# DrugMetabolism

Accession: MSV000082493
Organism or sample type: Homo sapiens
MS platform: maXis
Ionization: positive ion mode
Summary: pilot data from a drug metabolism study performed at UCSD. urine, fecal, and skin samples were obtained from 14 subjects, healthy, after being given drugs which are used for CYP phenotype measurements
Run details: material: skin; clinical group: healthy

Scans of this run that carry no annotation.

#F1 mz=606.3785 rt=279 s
"89.0557","770"
"133.0831","999"
"144.0753","482"
"166.0896","587"
"177.1108","713"
"188.1028","563"
"210.1164","550"
"232.1292","482"
"247.2063","342"
"291.2332","561"
"333.2165","338"
"407.2055","337"
"495.2558","325"
"543.3076","309"

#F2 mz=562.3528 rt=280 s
"85.0974","440"
"89.0555","913"
"133.0838","999"
"144.0756","400"
"166.0892","567"
"177.1101","686"
"188.1030","647"
"210.1152","386"
"227.1270","363"
"232.1321","410"
"247.2057","367"
"291.2319","401"
"371.2412","340"
"451.2329","341"

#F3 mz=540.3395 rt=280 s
"85.0971","442"
"89.0556","809"
"133.0836","999"
"144.0756","191"
"166.0894","370"
"177.1114","610"
"188.1036","234"
"210.1173","185"
"247.2067","285"
"254.1440","169"
"291.2342","272"
"371.2289","182"
"407.2037","269"
"451.2278","229"

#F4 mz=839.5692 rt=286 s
"89.0572","10"
"133.0809","13"
"177.1120","6"
"365.1431","5"
"835.6038","15"
"836.4855","11"
"836.6299","11"
"836.9824","5"
"837.5466","24"
"837.9858","8"
"839.5701","999"

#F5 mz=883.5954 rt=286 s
"133.0852","6"
"879.6405","23"
"880.6487","15"
"881.5839","7"
"883.5958","999"

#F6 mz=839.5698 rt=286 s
"133.0842","7"
"835.6214","18"
"836.6201","10"
"837.5484","21"
"838.0069","5"
"839.5696","999"

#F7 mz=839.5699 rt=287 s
"835.6174","24"
"836.6270","12"
"837.5418","7"
"839.5695","999"

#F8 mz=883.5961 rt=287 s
"879.6432","22"
"880.6458","11"
"883.5947","999"

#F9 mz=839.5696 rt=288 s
"835.6193","18"
"836.6242","9"
"839.5690","999"

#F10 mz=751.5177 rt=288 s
"749.5012","5"
"751.5172","999"

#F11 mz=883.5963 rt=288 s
"133.0847","8"
"879.6412","21"
"880.6470","14"
"883.5953","999"

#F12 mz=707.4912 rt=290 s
"704.5403","9"
"707.4914","999"

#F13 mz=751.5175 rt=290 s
"748.5686","6"
"751.5173","999"

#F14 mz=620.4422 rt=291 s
"540.0034","15"
"620.4430","999"

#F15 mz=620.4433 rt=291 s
"540.0029","17"
"620.4428","999"

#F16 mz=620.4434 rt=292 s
"540.0071","19"
"620.4431","999"

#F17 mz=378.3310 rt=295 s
"85.0975","266"
"89.0560","372"
"99.1128","104"
"107.0659","42"
"113.1306","79"
"127.1452","74"
"133.0842","445"
"134.0867","27"
"151.0946","79"
"177.1107","123"
"183.2120","26"
"195.1227","999"
"196.1255","75"
"378.3316","201"

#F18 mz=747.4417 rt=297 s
"389.1713","32"
"445.2335","999"
"446.2369","281"
"447.2401","55"

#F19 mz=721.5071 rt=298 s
"718.5609","5"
"719.4277","15"
"719.4712","9"
"721.5067","999"

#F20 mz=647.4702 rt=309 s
"121.0644","11"
"124.0752","10"
"190.1169","12"
"337.1080","76"
"348.6819","10"
"350.2285","9"
"529.3761","9"
"563.8405","12"
"644.3356","10"
"644.4417","39"
"645.3995","50"
"645.4512","38"
"645.9044","15"
"647.4686","999"

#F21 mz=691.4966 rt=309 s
"133.0813","21"
"243.1243","10"
"337.1102","15"
"375.2541","14"
"451.2690","17"
"510.4154","14"
"533.3213","12"
"687.4604","18"
"688.4023","17"
"688.4700","38"
"689.4574","63"
"689.5332","11"
"689.9331","45"
"691.4961","999"

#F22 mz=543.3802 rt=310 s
"81.0255","335"
"99.0796","170"
"105.0289","182"
"115.0683","153"
"117.0869","999"
"133.0856","153"
"149.0581","312"
"175.1302","323"
"186.1224","375"
"233.1733","471"
"523.4241","188"
"541.3752","439"
"541.4581","228"
"543.3734","196"

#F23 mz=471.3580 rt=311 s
"89.0568","20"
"133.0885","14"
"171.1112","14"
"195.1210","27"
"371.2068","31"
"383.3298","38"
"391.3423","14"
"425.3475","26"
"453.2502","18"
"453.3368","175"
"454.3427","57"
"455.3473","25"
"469.3459","43"
"471.3650","999"

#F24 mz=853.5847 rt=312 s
"215.1326","30"
"359.2470","34"
"524.3901","40"
"524.8858","31"
"525.8762","34"
"849.4991","51"
"849.5640","48"
"849.9721","45"
"850.0219","45"
"850.5016","52"
"850.5538","45"
"850.6101","35"
"851.5646","55"
"853.5848","999"

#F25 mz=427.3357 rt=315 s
"151.0897","21"
"163.1086","12"
"199.1452","15"
"213.1443","12"
"253.1949","32"
"309.2607","24"
"347.3106","13"
"353.3234","16"
"381.3123","40"
"393.3516","15"
"409.3087","14"
"411.3648","78"
"425.3320","40"
"427.3394","999"

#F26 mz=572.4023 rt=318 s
"81.0267","152"
"111.0802","60"
"117.0898","236"
"157.1024","114"
"175.1307","316"
"186.1219","360"
"215.1478","190"
"233.1746","162"
"244.1673","60"
"389.2539","85"
"447.2916","67"
"569.4029","999"
"569.8780","66"
"570.4113","357"

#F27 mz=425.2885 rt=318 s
"121.0982","9"
"170.1219","6"
"177.1055","6"
"180.9938","16"
"191.1152","6"
"199.1257","8"
"211.1497","5"
"255.1615","5"
"271.2263","8"
"367.1934","7"
"381.3173","18"
"409.3336","6"
"411.3660","9"
"425.2885","999"

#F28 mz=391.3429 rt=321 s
"89.0556","999"
"113.1295","121"
"128.1514","89"
"133.0847","467"
"147.1192","115"
"151.0904","148"
"173.1284","121"
"177.1108","260"
"195.1222","937"
"197.2273","105"
"199.1466","142"
"285.2792","153"
"389.2956","105"
"391.3463","510"

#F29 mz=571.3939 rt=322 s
"81.0256","78"
"97.0607","61"
"115.0733","141"
"117.0910","44"
"175.1285","47"
"185.1182","73"
"214.1356","52"
"227.0852","53"
"231.0887","42"
"243.1619","65"
"503.3144","51"
"568.3605","65"
"569.3348","124"
"569.4026","999"

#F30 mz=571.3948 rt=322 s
"81.0277","62"
"115.0727","96"
"117.0873","134"
"156.0936","93"
"185.1177","228"
"186.1165","76"
"243.1638","106"
"272.1775","76"
"387.2380","72"
"496.4146","69"
"551.4224","78"
"568.3859","70"
"569.3434","182"
"569.4017","999"

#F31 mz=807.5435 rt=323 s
"163.0723","69"
"184.0786","64"
"235.1658","69"
"495.2795","55"
"803.5223","162"
"803.5482","174"
"804.4343","77"
"804.4659","93"
"804.5402","278"
"804.9777","122"
"805.4539","89"
"805.5560","293"
"805.6398","60"
"807.5378","999"

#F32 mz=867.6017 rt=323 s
"551.3176","126"
"552.3262","42"
"553.3243","29"
"681.3600","41"
"863.4791","36"
"863.5732","99"
"863.6319","81"
"864.0165","84"
"864.5618","99"
"864.6073","68"
"865.0439","33"
"865.4808","31"
"865.5724","58"
"867.6008","999"

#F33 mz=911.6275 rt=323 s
"217.1609","56"
"221.1387","59"
"451.3054","48"
"601.3136","146"
"873.5878","50"
"907.5336","145"
"907.6059","142"
"907.6841","53"
"908.0361","61"
"908.0860","61"
"908.4940","60"
"908.6030","170"
"909.6167","125"
"911.6263","999"

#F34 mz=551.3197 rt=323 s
"133.0844","13"
"187.1000","11"
"209.1193","13"
"231.0877","17"
"283.2655","13"
"449.2561","16"
"450.2565","11"
"456.3443","10"
"477.2379","16"
"495.2506","11"
"548.3636","26"
"549.3031","56"
"549.3807","61"
"551.3204","999"

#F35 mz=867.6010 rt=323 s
"149.0593","28"
"177.1077","28"
"551.3179","185"
"552.3188","54"
"863.5583","118"
"863.6374","79"
"864.0250","71"
"864.5132","74"
"864.5949","81"
"864.6655","27"
"865.5045","45"
"865.5622","36"
"865.6122","35"
"867.6023","999"

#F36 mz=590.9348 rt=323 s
"108.0811","290"
"117.0878","644"
"175.1334","999"
"204.1568","252"
"209.0539","357"
"223.0574","175"
"233.1797","362"
"262.1904","220"
"291.2107","352"
"381.1979","287"
"411.3620","508"
"429.3710","215"
"587.4462","193"
"589.4216","403"

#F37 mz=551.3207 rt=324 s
"89.0565","13"
"157.0136","20"
"209.1327","9"
"227.1288","11"
"231.0865","16"
"287.1419","14"
"449.2527","24"
"451.2759","12"
"477.2417","28"
"493.2505","15"
"548.3972","19"
"549.3040","132"
"549.3734","60"
"551.3184","999"

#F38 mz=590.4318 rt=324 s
"99.0766","171"
"108.0837","328"
"117.0882","999"
"137.1031","173"
"146.1117","146"
"157.1199","177"
"175.1302","904"
"204.1526","323"
"209.0577","167"
"233.1766","582"
"291.2243","149"
"381.1923","149"
"411.3597","253"
"587.4119","188"

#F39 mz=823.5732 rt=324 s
"133.0839","19"
"177.1101","18"
"287.1799","22"
"327.1972","23"
"619.9962","21"
"819.4927","80"
"819.5499","89"
"819.6183","33"
"819.9889","56"
"820.4958","48"
"820.5706","80"
"821.4257","21"
"821.5541","81"
"823.5732","999"

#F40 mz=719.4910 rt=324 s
"117.0867","34"
"133.0794","42"
"309.2764","34"
"547.3626","27"
"715.4880","79"
"715.9468","30"
"716.4172","84"
"716.4672","104"
"716.5061","76"
"716.5587","27"
"716.9709","64"
"717.4977","204"
"717.9410","30"
"719.4911","999"

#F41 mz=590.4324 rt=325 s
"99.0764","119"
"108.0837","290"
"115.0716","167"
"117.0886","702"
"137.1048","537"
"146.1103","139"
"166.1269","359"
"175.1321","723"
"204.1536","272"
"233.1757","456"
"291.2171","120"
"587.4141","999"
"588.4158","336"
"590.4326","139"

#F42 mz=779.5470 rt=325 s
"133.0851","16"
"195.1475","15"
"283.1737","23"
"303.2215","11"
"437.2320","17"
"465.3271","12"
"775.4718","14"
"775.5328","46"
"775.5891","21"
"775.9312","20"
"775.9684","28"
"776.5441","40"
"777.4854","36"
"779.5473","999"

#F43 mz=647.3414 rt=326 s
"89.0568","7"
"133.0842","6"
"175.1315","9"
"177.1114","9"
"337.1025","35"
"527.3876","26"
"567.4474","8"
"568.4587","14"
"642.9253","5"
"644.4402","14"
"645.4035","17"
"645.4457","18"
"645.5125","5"
"647.3407","999"

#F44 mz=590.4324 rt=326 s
"99.0770","34"
"101.0924","30"
"108.0821","116"
"115.0733","33"
"117.0878","102"
"137.1042","129"
"157.1201","36"
"166.1264","68"
"175.1319","165"
"204.1523","69"
"233.1752","93"
"587.4130","999"
"588.4164","507"
"590.4389","43"

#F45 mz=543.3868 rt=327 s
"87.0411","8"
"109.0981","8"
"137.1031","6"
"175.1312","9"
"191.1737","6"
"203.1246","6"
"284.2653","6"
"309.2927","8"
"397.3283","6"
"501.3554","7"
"539.3912","8"
"540.3613","30"
"541.3949","25"
"543.3876","999"

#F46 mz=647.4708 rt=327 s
"89.0570","11"
"133.0863","11"
"175.1307","6"
"177.1121","8"
"337.1066","43"
"527.3931","9"
"567.4486","26"
"568.4494","10"
"627.4724","8"
"644.4354","16"
"644.5185","12"
"645.3751","7"
"645.4397","21"
"647.4698","999"

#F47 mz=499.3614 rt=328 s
"172.1025","9"
"227.1258","11"
"245.1399","22"
"289.2189","8"
"313.2785","10"
"381.2977","17"
"441.2196","8"
"479.3671","9"
"481.3564","23"
"496.3384","24"
"497.2789","62"
"497.3294","20"
"497.3670","33"
"499.3611","999"

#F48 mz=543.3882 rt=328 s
"87.0370","11"
"165.0864","10"
"213.1074","13"
"215.1381","15"
"241.0504","12"
"252.1640","12"
"283.2834","11"
"309.2711","12"
"329.3161","11"
"525.3197","11"
"540.3674","46"
"540.4604","11"
"541.4000","63"
"543.3870","999"

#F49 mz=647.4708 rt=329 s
"108.0801","26"
"177.1126","42"
"249.1847","29"
"309.2790","69"
"315.2880","28"
"337.1055","201"
"567.4470","33"
"568.4419","26"
"644.3839","32"
"644.4457","37"
"644.4800","37"
"645.4420","29"
"645.5031","26"
"647.4705","999"

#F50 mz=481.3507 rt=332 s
"97.0994","16"
"125.0951","14"
"171.1014","20"
"189.1092","18"
"207.1038","11"
"239.2341","10"
"339.2855","9"
"368.2616","7"
"423.3651","7"
"443.3463","13"
"464.3694","10"
"478.3502","11"
"479.3372","22"
"481.3495","999"

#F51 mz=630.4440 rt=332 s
"81.0277","314"
"117.0879","999"
"157.1036","209"
"175.1322","448"
"186.1240","900"
"215.1430","399"
"233.1761","322"
"244.1646","273"
"273.1861","307"
"389.2534","284"
"447.2866","210"
"505.3369","172"
"627.4078","178"
"627.4390","167"

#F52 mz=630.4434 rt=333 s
"81.0275","196"
"99.0768","239"
"117.0880","863"
"157.1003","304"
"175.1329","543"
"186.1235","999"
"215.1450","777"
"233.1747","333"
"244.1636","359"
"273.1836","195"
"302.2083","180"
"447.2943","198"
"505.3336","213"
"563.3784","175"

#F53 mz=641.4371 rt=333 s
"117.0863","16"
"175.1326","32"
"186.1221","44"
"244.1739","18"
"302.2082","22"
"325.2019","20"
"337.1042","19"
"447.2984","23"
"483.3672","23"
"630.4338","18"
"638.5004","17"
"638.9716","19"
"639.4527","31"
"641.4370","999"

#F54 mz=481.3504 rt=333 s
"173.1192","26"
"181.1333","16"
"207.1017","62"
"208.1033","17"
"339.2915","44"
"437.3104","38"
"443.3968","19"
"464.3694","32"
"465.3705","30"
"478.3474","67"
"478.5249","18"
"479.3096","18"
"479.3570","75"
"481.3519","999"

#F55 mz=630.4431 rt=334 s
"81.0275","424"
"115.0734","208"
"117.0888","999"
"157.1020","436"
"175.1331","739"
"186.1234","797"
"215.1441","524"
"244.1654","403"
"273.1877","343"
"447.2923","417"
"505.3334","336"
"563.3799","237"
"621.4201","299"
"627.4371","325"

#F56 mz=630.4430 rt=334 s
"115.0723","600"
"117.0879","698"
"157.1045","418"
"175.1346","327"
"185.1147","329"
"186.1227","999"
"215.1449","634"
"233.1732","581"
"244.1644","278"
"273.1847","357"
"389.2510","516"
"447.2953","341"
"505.3375","436"
"563.3754","285"

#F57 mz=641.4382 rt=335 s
"115.0722","32"
"117.0874","24"
"175.1294","41"
"227.1239","26"
"387.1994","30"
"445.2749","30"
"469.3489","28"
"623.4881","33"
"638.8812","29"
"638.9532","26"
"639.3817","29"
"639.4557","30"
"639.5010","25"
"641.4387","999"

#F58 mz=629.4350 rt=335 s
"81.0269","781"
"115.0729","787"
"156.0944","356"
"175.1323","502"
"185.1141","999"
"186.1259","681"
"214.1384","987"
"215.1454","820"
"233.1759","385"
"389.2552","317"
"445.2775","364"
"447.2910","279"
"627.4458","382"
"629.4313","497"

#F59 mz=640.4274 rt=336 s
"137.1008","42"
"227.1289","45"
"297.2771","37"
"325.2016","35"
"371.2502","35"
"387.2071","31"
"621.4313","44"
"637.4089","37"
"637.4629","42"
"637.5081","55"
"638.3646","34"
"638.5109","44"
"638.7529","31"
"640.4255","999"

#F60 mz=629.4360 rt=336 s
"115.0725","999"
"117.0886","520"
"175.1309","277"
"185.1148","728"
"186.1254","244"
"214.1337","460"
"233.1730","295"
"243.1576","388"
"272.1780","391"
"389.2499","325"
"626.4122","250"
"627.4108","505"
"627.4532","518"
"629.4445","346"
